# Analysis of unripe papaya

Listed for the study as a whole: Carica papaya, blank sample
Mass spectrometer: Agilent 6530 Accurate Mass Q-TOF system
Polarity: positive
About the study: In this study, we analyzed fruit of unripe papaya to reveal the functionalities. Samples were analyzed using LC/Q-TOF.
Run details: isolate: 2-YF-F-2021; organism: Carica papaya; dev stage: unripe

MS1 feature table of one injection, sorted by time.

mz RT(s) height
158.004 2660 1.6e3
140.955 2661 1.6e3
214.916 2662 1.7e3
158.970 2663 2.5e3
198.943 2664 1.4e3
223.987 2665 2.3e3
182.973 2665 1.8e3
163.131 2665 1.8e3
182.976 2667 2.0e3
255.936 2668 2.5e3
152.035 2669 1.5e3
182.976 2670 2.3e3
153.948 2670 1.4e3
198.938 2673 1.8e3
214.912 2674 1.8e3
182.974 2676 2.0e3
255.937 2677 2.6e3
158.972 2677 2.3e3
163.132 2682 1.9e3
182.977 2683 2.1e3
223.987 2686 2.6e3
182.978 2687 2.2e3
111.010 2688 2.4e3
182.975 2689 1.9e3
223.989 2691 2.2e3
81.937 2692 1.5e3
182.975 2695 2.1e3
255.939 2695 2.1e3
